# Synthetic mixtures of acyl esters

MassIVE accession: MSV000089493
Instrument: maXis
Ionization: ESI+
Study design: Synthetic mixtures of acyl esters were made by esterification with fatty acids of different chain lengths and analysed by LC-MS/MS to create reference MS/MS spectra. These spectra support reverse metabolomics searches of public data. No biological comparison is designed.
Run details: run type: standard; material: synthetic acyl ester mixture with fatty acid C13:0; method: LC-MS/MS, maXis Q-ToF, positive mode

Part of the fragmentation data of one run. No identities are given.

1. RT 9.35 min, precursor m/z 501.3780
195.0958   3, 255.1192   5, 263.1288   4, 305.1608   3, 501.3767   100

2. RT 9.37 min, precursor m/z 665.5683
435.3492   2, 448.3528   2, 449.3481   2, 450.3685   2, 662.5417   32, 663.4691   21, 663.5441   23, 665.5685   100

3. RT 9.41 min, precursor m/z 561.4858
559.3812   4, 561.4861   100

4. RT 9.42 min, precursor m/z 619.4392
393.9678   5, 394.4058   4, 477.9981   5, 540.0134   12, 617.3905   4, 619.4406   100

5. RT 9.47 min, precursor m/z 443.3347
164.0823   3, 181.0821   4, 255.1200   3, 443.3359   100

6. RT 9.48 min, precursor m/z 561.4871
181.0863   18, 269.1286   16, 282.2777   17, 299.3012   15, 310.3079   19, 559.3739   28, 559.4222   27, 561.4872   100

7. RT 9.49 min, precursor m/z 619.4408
455.9919   4, 475.9915   4, 477.9829   3, 540.0105   10, 558.0172   4, 616.5605   10, 617.4725   4, 619.4410   100

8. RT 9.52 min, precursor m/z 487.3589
485.3342   5, 487.3610   100

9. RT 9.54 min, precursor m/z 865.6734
651.4825   24, 652.4851   7, 862.6210   1, 865.6740   100

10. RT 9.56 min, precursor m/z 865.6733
651.4841   16, 652.4801   5, 653.4883   3, 865.6733   100

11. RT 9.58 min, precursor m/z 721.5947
507.4066   49, 508.3980   12, 719.5956   5, 721.5931   100

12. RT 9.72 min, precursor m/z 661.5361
463.3787   8, 661.5370   100

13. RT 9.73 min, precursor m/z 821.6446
181.0859   2, 607.4557   24, 608.4609   10, 609.4645   3, 821.6472   100

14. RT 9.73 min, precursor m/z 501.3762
183.0632   4, 369.1964   6, 501.3770   100

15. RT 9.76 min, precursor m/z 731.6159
193.0853   2, 197.0800   2, 329.1549   1, 369.1840   2, 729.5985   3, 729.6523   2, 731.6154   100

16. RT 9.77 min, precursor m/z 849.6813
848.6607   1, 849.6786   100

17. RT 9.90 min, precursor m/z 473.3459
283.1176   5, 471.3298   7, 473.3459   100

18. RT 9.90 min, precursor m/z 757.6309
223.0942   4, 477.3889   19, 478.4054   6, 543.4401   7, 757.6310   100

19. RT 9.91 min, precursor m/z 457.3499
455.2195   5, 457.3498   100

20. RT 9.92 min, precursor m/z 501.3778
197.0761   4, 499.3662   4, 501.3755   100

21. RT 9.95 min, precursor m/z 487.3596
305.1589   3, 485.3505   5, 487.3590   100

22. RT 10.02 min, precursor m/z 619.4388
352.3554   15, 415.9698   5, 477.9864   6, 540.0054   12, 558.0143   5, 616.5381   22, 617.5548   9, 619.4377   100

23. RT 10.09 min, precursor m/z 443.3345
183.0653   5, 443.3339   100

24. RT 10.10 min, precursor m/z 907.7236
907.7218   100

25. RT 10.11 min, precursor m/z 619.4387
299.3031   3, 329.1570   3, 351.1783   3, 413.9772   4, 415.9763   3, 540.0034   6, 616.5339   4, 619.4410   100

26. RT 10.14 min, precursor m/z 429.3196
223.0926   5, 427.2921   5, 429.3192   100

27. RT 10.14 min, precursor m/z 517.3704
197.0794   3, 321.1801   3, 471.3345   4, 515.3247   4, 515.3608   10, 517.3696   100

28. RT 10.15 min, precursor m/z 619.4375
309.1628   3, 313.1633   3, 477.9931   3, 540.0089   6, 558.0320   4, 617.4130   4, 619.4377   100

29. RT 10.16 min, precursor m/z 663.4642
183.1754   10, 193.0787   5, 209.0777   6, 323.1434   5, 367.1819   5, 399.3580   5, 661.4439   8, 661.5114   5, 661.5713   9, 663.4663   100

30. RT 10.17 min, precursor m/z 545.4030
544.4149   6, 545.4012   100

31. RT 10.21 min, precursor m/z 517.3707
163.0743   5, 181.0827   5, 193.0861   4, 291.1186   4, 299.0704   4, 515.3060   4, 515.3578   16, 515.4363   4, 517.3693   100

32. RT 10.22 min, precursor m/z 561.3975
237.1086   4, 558.5099   4, 559.3240   3, 559.3779   10, 561.3992   100

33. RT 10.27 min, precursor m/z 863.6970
861.6810   2, 863.6947   100

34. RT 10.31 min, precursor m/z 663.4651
195.0969   6, 197.0815   5, 253.1045   5, 295.1550   4, 661.5388   6, 663.4623   100

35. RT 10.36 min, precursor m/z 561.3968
559.3312   3, 559.3874   8, 561.3973   100

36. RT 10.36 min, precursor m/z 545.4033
545.3229   4, 545.4026   100

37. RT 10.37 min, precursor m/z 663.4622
323.1791   5, 663.4654   100

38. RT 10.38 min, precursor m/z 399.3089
399.3077   100

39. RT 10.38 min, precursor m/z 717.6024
379.2775   16, 393.2980   33, 394.3008   11, 503.4108   10, 504.4063   5, 715.5855   12, 717.6055   100

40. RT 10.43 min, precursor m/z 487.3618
195.1040   4, 487.3602   100
